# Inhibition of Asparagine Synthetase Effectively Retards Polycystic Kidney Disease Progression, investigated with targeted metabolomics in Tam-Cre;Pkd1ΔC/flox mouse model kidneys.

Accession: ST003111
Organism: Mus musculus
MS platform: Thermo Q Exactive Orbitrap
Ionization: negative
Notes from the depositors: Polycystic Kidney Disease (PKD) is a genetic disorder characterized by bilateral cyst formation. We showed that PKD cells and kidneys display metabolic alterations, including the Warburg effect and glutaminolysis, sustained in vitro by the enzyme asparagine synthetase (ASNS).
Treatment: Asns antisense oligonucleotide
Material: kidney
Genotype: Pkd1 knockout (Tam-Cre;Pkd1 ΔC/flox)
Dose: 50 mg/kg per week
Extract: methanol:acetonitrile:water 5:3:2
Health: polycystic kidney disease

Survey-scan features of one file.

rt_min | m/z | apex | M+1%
3.72 | 159.939 | 1.1e6 | -
3.72 | 116.926 | 8.5e5 | -
3.73 | 117.929 | 1.2e7 | -
3.73 | 114.934 | 4.8e6 | -
3.73 | 239.078 | 1.1e6 | -
3.74 | 88.004 | 2.3e6 | -
3.74 | 221.121 | 1.8e6 | -
3.74 | 116.932 | 7.0e5 | -
3.74 | 155.002 | 9.3e5 | -
3.75 | 722.513 | 3.5e6 | 42
3.75 | 810.529 | 2.8e6 | 45
3.75 | 764.524 | 2.5e6 | 50
3.75 | 738.508 | 1.9e6 | 52
3.75 | 766.540 | 1.7e6 | 55
3.75 | 762.508 | 1.5e6 | 47
3.75 | 746.513 | 1.3e6 | 69
3.75 | 89.024 | 1.0e6 | -
3.75 | 748.529 | 1.0e6 | 46
3.75 | 782.498 | 7.7e5 | 43
3.75 | 834.529 | 7.4e5 | 51
3.75 | 375.294 | 9.7e6 | 17
3.75 | 840.576 | 3.1e6 | 56
3.75 | 864.576 | 2.8e6 | 55
3.75 | 844.607 | 2.6e6 | 47
3.75 | 365.218 | 2.5e6 | 12
3.75 | 305.197 | 1.8e6 | 11
3.75 | 761.581 | 1.7e6 | 41
3.75 | 818.592 | 1.5e6 | 57
3.75 | 826.561 | 1.1e6 | 52
3.75 | 830.592 | 9.5e5 | 49
3.75 | 850.561 | 9.3e5 | 46
3.75 | 822.565 | 9.0e5 | 56
3.75 | 868.608 | 8.8e5 | 48
3.76 | 519.391 | 2.3e6 | 29
3.76 | 351.203 | 1.6e6 | 12
3.77 | 134.895 | 4.1e6 | -
3.78 | 452.278 | 1.7e6 | 22
3.78 | 602.346 | 7.4e5 | 29
3.78 | 141.017 | 2.6e6 | 4
3.78 | 127.001 | 6.8e5 | -
3.78 | 626.346 | 7.0e5 | 34
3.79 | 200.893 | 1.1e6 | -
3.79 | 122.970 | 7.8e5 | -
3.80 | 276.875 | 2.1e6 | -
3.80 | 198.897 | 1.6e6 | -
3.81 | 194.906 | 2.0e6 | -
3.81 | 136.892 | 1.4e6 | -
3.82 | 196.902 | 8.3e5 | -
3.82 | 116.929 | 6.0e6 | -
3.82 | 134.895 | 4.1e6 | -
3.82 | 602.347 | 9.6e5 | 33
3.82 | 578.346 | 9.1e5 | 32
3.86 | 116.929 | 6.6e6 | -
3.86 | 134.895 | 3.2e6 | -
3.87 | 194.906 | 5.2e6 | -
3.87 | 195.906 | 8.5e5 | 10
3.87 | 117.929 | 8.0e5 | -
3.88 | 116.929 | 6.8e6 | -
3.89 | 134.895 | 1.8e6 | -
3.90 | 195.906 | 7.4e5 | -
3.91 | 116.929 | 6.6e6 | -
3.91 | 216.854 | 2.8e6 | -
3.91 | 217.854 | 6.6e5 | -
3.91 | 116.929 | 6.6e6 | -
3.92 | 294.831 | 3.3e6 | -
3.95 | 295.831 | 9.4e5 | 7
3.96 | 116.929 | 6.0e6 | -
3.96 | 117.929 | 7.2e5 | -
3.97 | 116.929 | 6.2e6 | -
3.97 | 145.963 | 2.1e6 | -
4.02 | 116.929 | 5.4e6 | -
4.04 | 116.929 | 5.1e6 | -
4.10 | 116.929 | 4.2e6 | -
4.12 | 141.017 | 1.6e6 | -
4.14 | 141.017 | 2.0e6 | 5
4.16 | 116.929 | 3.6e6 | -
4.16 | 83.025 | 6.9e5 | -
4.18 | 116.929 | 3.3e6 | -
4.21 | 116.929 | 3.3e6 | -
4.21 | 83.025 | 1.0e6 | -
4.24 | 194.906 | 2.2e6 | -
4.27 | 83.025 | 1.1e6 | -
4.28 | 141.017 | 8.5e5 | -
4.29 | 83.025 | 1.3e6 | -
4.32 | 141.017 | 8.5e5 | -
4.33 | 116.929 | 3.1e6 | -
4.33 | 83.025 | 1.3e6 | -
4.37 | 83.025 | 1.2e6 | -
4.39 | 116.929 | 2.9e6 | -
4.41 | 116.929 | 2.8e6 | -
4.44 | 116.929 | 2.8e6 | -
4.47 | 116.929 | 2.7e6 | -
4.48 | 83.025 | 1.4e6 | -
4.50 | 83.025 | 1.3e6 | -
4.51 | 116.929 | 2.8e6 | -
4.52 | 145.963 | 1.9e6 | -
4.62 | 83.025 | 1.1e6 | -
4.65 | 83.025 | 1.1e6 | -
4.70 | 116.929 | 2.5e6 | -
4.73 | 83.025 | 1.0e6 | -
4.74 | 116.929 | 2.5e6 | -
4.75 | 83.025 | 1.0e6 | -
4.77 | 83.025 | 1.0e6 | -
4.78 | 116.929 | 2.4e6 | -
4.79 | 116.929 | 2.3e6 | -
4.82 | 83.025 | 1.0e6 | -
4.84 | 83.025 | 1.0e6 | -
4.89 | 83.025 | 9.6e5 | -
4.96 | 83.025 | 9.1e5 | -
